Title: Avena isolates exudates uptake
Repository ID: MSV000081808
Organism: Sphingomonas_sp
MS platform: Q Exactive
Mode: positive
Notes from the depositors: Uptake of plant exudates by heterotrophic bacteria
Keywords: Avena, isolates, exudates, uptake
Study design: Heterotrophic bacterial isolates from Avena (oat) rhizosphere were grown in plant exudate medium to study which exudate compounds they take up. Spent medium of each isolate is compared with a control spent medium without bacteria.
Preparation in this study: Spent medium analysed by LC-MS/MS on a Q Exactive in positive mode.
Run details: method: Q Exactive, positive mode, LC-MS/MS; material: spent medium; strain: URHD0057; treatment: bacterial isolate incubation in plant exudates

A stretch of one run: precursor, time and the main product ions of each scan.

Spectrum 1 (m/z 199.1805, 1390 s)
69.0710 20
74.0974 100
100.0766 27
111.1176 16
175.9857 4
199.1811 25

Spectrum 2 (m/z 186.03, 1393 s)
88.0224 100
90.0559 5
117.1102 7
141.0171 5
163.0186 61
181.0293 50

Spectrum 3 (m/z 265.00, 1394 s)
223.9773 37
241.9881 100
256.0031 27
265.0039 74

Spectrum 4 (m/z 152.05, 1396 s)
58.0662 29
59.0740 28
88.1067 31
89.1099 3
134.1116 11
152.0477 100

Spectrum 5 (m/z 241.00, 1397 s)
102.9405 4
164.1401 5
213.9928 28
223.9780 10
232.0034 8
241.0039 100

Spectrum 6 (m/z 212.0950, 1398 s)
63.0554 4
88.0764 17
90.0921 16
123.0113 6
212.0957 100

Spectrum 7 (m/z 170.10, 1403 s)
72.0453 37
83.0866 8
89.0717 100
92.0501 5
170.0967 78

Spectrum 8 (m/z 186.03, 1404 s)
72.9353 5
83.0863 8
86.8755 5
88.0223 100
130.9388 6
163.0185 60
181.0292 32

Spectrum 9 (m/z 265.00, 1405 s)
223.9771 45
241.9879 100
256.0026 21
265.0038 80

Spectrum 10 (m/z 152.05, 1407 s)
53.0625 1
58.0662 25
59.0740 27
78.9268 2
88.1067 20
134.1118 9
146.9786 2
152.0477 100

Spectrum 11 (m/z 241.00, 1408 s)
52.0101 12
57.0475 12
73.0788 12
88.9493 15
139.8941 16
181.8951 13
213.9931 100
232.0030 68

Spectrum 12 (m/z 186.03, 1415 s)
83.0864 10
88.0224 100
128.9553 5
163.0185 51
181.0291 43

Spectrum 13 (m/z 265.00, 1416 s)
223.9779 33
241.9879 100
256.0037 30

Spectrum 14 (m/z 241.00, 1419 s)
213.9928 24
223.9777 19
232.0035 17
241.0039 100

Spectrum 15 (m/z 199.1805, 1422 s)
69.0710 18
74.0974 100
100.0763 25
111.1176 13
116.9725 3
175.9857 4
199.1809 21

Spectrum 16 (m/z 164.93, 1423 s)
62.9827 40
119.0195 29
142.0356 62
164.9307 100

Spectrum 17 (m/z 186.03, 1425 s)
54.0616 4
62.9369 5
88.0223 100
163.0186 60
181.0289 41

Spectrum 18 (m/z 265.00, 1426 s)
223.9777 38
241.9882 100
256.0032 32

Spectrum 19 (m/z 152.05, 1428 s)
58.0662 28
59.0741 37
88.1066 14
134.1124 4
152.0477 100

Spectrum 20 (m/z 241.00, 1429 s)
213.9926 100
223.9778 21
232.0020 50

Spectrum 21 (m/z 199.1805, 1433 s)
69.0709 17
74.0973 100
83.0865 3
100.0765 27
111.1173 13
157.9751 3
175.9861 4
199.1811 23

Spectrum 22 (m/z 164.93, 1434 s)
62.9829 31
119.0199 41
124.0254 11
142.0354 56
157.0114 8
164.9308 100

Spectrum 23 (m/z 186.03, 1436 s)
51.9742 5
79.0890 6
83.0865 14
88.0224 100
163.0187 57
181.0293 50

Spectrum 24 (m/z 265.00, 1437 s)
223.9773 42
241.9883 100
256.0042 27

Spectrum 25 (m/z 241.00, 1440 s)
213.9936 40
223.9774 12
226.7634 5
232.0036 19
241.0036 100

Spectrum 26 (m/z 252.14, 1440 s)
59.0344 5
60.9088 5
80.0077 6
98.9850 100
104.1077 49
115.8612 7
241.9883 13

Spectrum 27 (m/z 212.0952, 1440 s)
70.0119 4
88.0765 14
90.0921 14
153.9169 4
212.0957 100

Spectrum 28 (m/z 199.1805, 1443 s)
69.0711 18
74.0974 100
100.0766 28
111.1172 16
157.9753 4
199.1817 25

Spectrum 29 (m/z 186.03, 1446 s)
83.0865 10
88.0224 100
139.0186 7
163.0184 58
181.0294 46

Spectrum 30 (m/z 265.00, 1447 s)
169.9769 3
223.9776 40
241.9881 100
256.0027 27

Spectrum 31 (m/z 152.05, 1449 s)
58.0663 32
59.0740 35
88.1067 13
94.9429 2
105.9704 2
112.0978 2
142.8899 2
152.0477 100

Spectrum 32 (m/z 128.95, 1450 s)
55.0552 6
62.9828 100
69.9911 8

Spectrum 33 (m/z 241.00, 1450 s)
213.9938 29
223.9781 6
232.0034 22
241.0040 100

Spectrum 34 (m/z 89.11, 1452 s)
70.0661 67
71.0694 5
72.0454 67
72.0818 100

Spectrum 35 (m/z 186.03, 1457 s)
83.0864 8
88.0225 100
102.1398 5
163.0184 49
167.9716 5
181.0293 52

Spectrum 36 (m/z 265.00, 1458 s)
223.9773 38
241.9879 100
256.0040 24

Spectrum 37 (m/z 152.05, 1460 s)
58.0663 33
59.0740 34
60.0177 2
88.1067 10
118.9939 2
152.0477 100

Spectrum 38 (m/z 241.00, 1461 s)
213.9930 69
223.9777 21
232.0051 100

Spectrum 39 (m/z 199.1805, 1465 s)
69.0709 20
74.0974 100
100.0765 32
111.1173 17
175.9859 10
199.1811 30

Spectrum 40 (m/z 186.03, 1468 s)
83.0866 9
88.0223 100
105.0009 6
128.9542 9
141.9733 6
149.0584 5
163.0189 61
181.0292 37

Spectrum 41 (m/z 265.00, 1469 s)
223.9776 38
241.9881 100
256.0031 21
265.0038 72

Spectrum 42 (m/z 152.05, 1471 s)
51.0340 2
58.0661 27
59.0740 40
88.1067 13
127.1533 2
134.1119 3
152.0476 100

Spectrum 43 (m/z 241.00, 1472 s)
66.9523 12
160.0020 13
204.0540 15
213.9928 100
223.9769 29
232.0033 51

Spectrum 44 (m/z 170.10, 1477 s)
69.9121 4
72.0454 54
83.0864 5
89.0717 100
170.0966 70

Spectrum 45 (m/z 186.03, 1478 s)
83.0865 5
88.0223 100
163.0185 54
176.9386 5
181.0297 40

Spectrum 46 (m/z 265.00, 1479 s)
223.9768 41
241.9880 100
256.0031 24

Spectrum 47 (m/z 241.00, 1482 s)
66.9093 17
75.8858 17
213.9934 95
223.9770 30
232.0034 100

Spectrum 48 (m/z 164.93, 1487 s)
54.0831 5
62.9827 16
66.0562 6
85.1107 8
119.0198 17
142.0355 83
164.9306 100

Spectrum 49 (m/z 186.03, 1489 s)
83.0865 10
88.0224 100
123.8942 5
128.9545 8
163.0188 70
171.9022 5
181.0294 39

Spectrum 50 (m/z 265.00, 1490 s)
223.9781 41
241.9882 100
256.0039 24

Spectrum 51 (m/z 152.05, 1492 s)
58.0662 29
59.0740 42
88.1066 3
109.1128 2
147.9211 2
152.0476 100

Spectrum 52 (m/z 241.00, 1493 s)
66.0575 13
149.0518 15
166.8914 19
191.9843 17
213.9930 100
223.9772 66
232.0035 78

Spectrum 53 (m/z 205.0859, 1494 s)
57.0710 17
116.0536 16
116.7111 4
149.0238 100

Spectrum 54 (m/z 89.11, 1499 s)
70.0661 71
71.0695 5
72.0453 56
72.0817 100

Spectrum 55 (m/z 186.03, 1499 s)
53.9079 5
53.9525 4
58.9686 5
83.0864 8
88.0224 100
88.0460 5
128.9538 5
163.0186 68
181.0291 56

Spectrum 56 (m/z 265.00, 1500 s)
223.9778 37
241.9880 100
256.0038 27

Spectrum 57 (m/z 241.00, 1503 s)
53.9773 4
99.0020 4
112.0322 4
158.0468 4
213.9930 23
223.9767 5
232.0035 18
241.0040 100

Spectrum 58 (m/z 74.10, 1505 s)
60.0728 1
60.2985 1
74.0974 100

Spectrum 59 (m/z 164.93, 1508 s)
62.9827 28
119.0194 30
142.0354 52
164.9306 100

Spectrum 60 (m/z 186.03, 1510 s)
88.0225 100
120.9176 5
128.9542 8
163.0186 67
181.0295 48

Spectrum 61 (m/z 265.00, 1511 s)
223.9772 33
241.9640 5
241.9880 100
256.0042 19

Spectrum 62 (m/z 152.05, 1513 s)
58.0663 28
59.0741 35
85.9151 2
88.1068 3
89.0611 2
100.0633 2
152.0478 100

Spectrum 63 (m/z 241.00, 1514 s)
110.0566 16
144.9633 14
213.9928 100
223.9773 25
232.0037 78

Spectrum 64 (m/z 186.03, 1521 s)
83.0864 5
88.0224 100
128.9550 4
152.0451 4
163.0185 51
181.0291 37

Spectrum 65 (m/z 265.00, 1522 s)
223.9777 37
241.9880 100
256.0043 24

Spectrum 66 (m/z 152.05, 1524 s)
58.0662 30
59.0740 28
61.3264 2
61.7305 2
70.1556 2
86.4488 2
111.4668 2
149.2122 2
152.0477 100

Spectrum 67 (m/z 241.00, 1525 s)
50.9661 10
53.0744 10
64.0803 13
74.9400 11
88.0486 13
92.9134 13
188.1280 12
213.9932 100
223.9781 27
232.0039 74

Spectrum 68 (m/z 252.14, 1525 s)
50.9924 5
52.8963 6
95.8688 7
98.9850 100
104.1075 55
241.9875 29

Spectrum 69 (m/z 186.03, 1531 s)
69.0706 3
88.0224 100
105.8921 4
131.1106 4
163.0186 51
181.0295 33

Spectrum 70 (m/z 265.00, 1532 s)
223.9778 34
241.9881 100
256.0038 24

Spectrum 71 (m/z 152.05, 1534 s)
58.0662 28
59.0740 32
89.0604 3
152.0478 100

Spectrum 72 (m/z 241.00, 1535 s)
109.0180 15
183.8914 16
213.9930 100
223.9763 54
232.0035 94

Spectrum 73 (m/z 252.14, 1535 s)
51.9275 5
53.8921 5
91.0421 6
94.1293 6
98.9850 100
104.1075 50
187.0488 6
223.9780 13
241.9881 15
246.0957 7

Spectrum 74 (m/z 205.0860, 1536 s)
57.0710 17
116.0536 15
149.0238 100
183.2363 3

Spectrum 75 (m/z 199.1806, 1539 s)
69.0708 19
74.0974 100
100.0765 28
111.1171 19
157.9744 3
175.9857 12
199.1803 22

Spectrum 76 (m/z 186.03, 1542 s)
83.0862 11
88.0224 100
105.0489 7
128.9541 9
163.0189 52
181.0293 44

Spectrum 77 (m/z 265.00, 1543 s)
223.9774 28
241.9879 100
256.0033 29

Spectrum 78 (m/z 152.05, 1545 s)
58.0663 26
59.0741 35
59.9046 2
70.0327 2
72.1051 2
86.8817 2
88.1067 3
152.0477 100

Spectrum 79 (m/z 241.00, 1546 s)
118.0754 20
142.9176 17
213.9938 100
223.9780 34
232.0055 65

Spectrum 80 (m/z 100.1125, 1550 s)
55.0553 54
59.0615 88
83.0864 100
100.1128 21

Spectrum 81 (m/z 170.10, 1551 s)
72.0454 40
82.0982 4
83.0865 5
89.0718 100
170.0969 73

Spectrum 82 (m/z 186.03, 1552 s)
83.0865 12
88.0224 100
130.9378 6
163.0184 72
181.0291 51

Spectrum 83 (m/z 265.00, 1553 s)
223.9772 32
241.9881 100
256.0040 20
265.0040 70

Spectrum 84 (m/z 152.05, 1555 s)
58.0662 26
59.0740 32
72.9298 2
88.1071 2
97.1318 2
107.9602 2
143.0638 2
152.0476 100

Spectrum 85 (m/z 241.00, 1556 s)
76.9849 12
213.9936 100
214.0112 13
223.9068 12
223.9773 22
232.0043 53

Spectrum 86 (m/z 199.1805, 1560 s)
69.0710 20
72.0454 4
74.0974 100
100.0765 29
111.1175 14
175.9859 12
199.1802 24

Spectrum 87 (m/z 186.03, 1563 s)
83.0864 11
84.0653 5
88.0224 100
128.9539 8
147.1775 5
163.0184 67
181.0294 45

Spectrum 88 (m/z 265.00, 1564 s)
214.9779 3
223.9775 40
241.9881 100
256.0023 21
265.0039 78

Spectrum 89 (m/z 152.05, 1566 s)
55.9616 2
58.0662 31
59.0741 40
88.1067 3
152.0478 100

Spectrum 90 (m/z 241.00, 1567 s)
78.1039 15
100.9701 17
165.9623 15
213.9930 100
223.9772 33
232.0040 66

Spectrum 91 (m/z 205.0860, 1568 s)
57.0710 25
116.0533 19
149.0237 100

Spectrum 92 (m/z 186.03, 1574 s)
83.0865 8
88.0224 100
120.8857 6
128.9543 9
130.9388 9
139.0288 6
163.0188 73
181.0291 50
183.2299 7

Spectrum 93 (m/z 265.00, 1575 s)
223.9774 39
241.9881 100
256.0037 26

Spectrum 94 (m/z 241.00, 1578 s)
60.0739 13
119.8477 18
213.9927 100
223.9773 37
232.0031 100

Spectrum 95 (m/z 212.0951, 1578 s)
87.1179 4
88.0767 16
90.0920 16
212.0957 100

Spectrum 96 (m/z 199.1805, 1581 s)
69.0709 21
74.0974 100
100.0764 26
111.1176 19
157.9750 4
175.9863 5
199.1815 22

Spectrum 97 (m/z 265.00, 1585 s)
223.9772 38
241.9882 100
256.0037 22
265.0040 82

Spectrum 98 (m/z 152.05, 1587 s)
58.0663 26
59.0740 36
70.8978 2
152.0479 100

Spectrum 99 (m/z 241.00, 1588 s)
51.9344 13
60.0454 13
70.0307 17
76.0640 14
213.9935 100
223.9774 32
226.2416 20
232.0042 39

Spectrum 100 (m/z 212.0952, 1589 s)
75.7977 4
88.0767 19
90.0921 10
129.4632 4
212.0958 100

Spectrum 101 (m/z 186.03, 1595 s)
83.0865 7
88.0223 100
116.1556 5
128.9540 8
163.0187 66
181.0294 57

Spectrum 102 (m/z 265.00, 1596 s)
223.9773 32
241.9880 100
256.0037 27

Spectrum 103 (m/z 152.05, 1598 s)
51.9796 1
58.0661 28
59.0739 29
70.0249 2
124.1522 2
152.0476 100

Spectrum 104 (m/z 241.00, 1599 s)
74.9607 14
201.1824 18
213.9930 100
214.8254 17
223.9784 31
232.0031 74

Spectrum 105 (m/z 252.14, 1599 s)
55.0606 5
55.9519 6
71.9729 7
98.9849 100
104.1078 43
241.9876 12

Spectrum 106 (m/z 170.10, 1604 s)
72.0455 41
83.0863 9
89.0718 100
92.0502 5
170.0971 85

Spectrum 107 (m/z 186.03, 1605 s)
83.0864 13
88.0224 100
121.9017 6
163.0189 53
181.0293 62

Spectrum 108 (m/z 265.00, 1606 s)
223.9779 40
241.9880 100
256.0038 32

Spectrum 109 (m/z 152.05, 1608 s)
58.0662 33
59.0740 40
70.0303 2
81.0751 2
88.1068 3
152.0477 100

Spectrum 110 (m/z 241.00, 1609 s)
86.0763 15
213.9931 100
223.9783 33
226.8092 18
232.0042 80

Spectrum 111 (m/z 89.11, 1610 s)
70.0661 68
71.0695 4
72.0454 57
72.0817 100

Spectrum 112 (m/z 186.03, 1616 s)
83.0865 14
88.0223 100
105.0716 5
121.8435 5
128.9541 7
145.8558 5
163.0186 88
181.0288 49

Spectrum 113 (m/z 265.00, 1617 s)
223.9772 34
241.9880 100
256.0029 37
265.0039 93

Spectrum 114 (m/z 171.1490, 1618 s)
72.0453 59
83.0863 16
89.0717 100
171.1496 87

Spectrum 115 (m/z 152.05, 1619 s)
58.0661 28
59.0740 38
89.0904 2
105.1211 2
152.0476 100

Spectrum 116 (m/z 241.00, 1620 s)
174.2006 18
213.9934 100
223.9778 39
232.0031 93

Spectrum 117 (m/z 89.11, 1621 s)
70.0661 74
71.0694 12
72.0454 49
72.0817 100

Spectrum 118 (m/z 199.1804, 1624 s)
69.0709 20
74.0973 100
95.0610 3
100.0764 28
111.1174 19
175.9862 5
199.1814 19
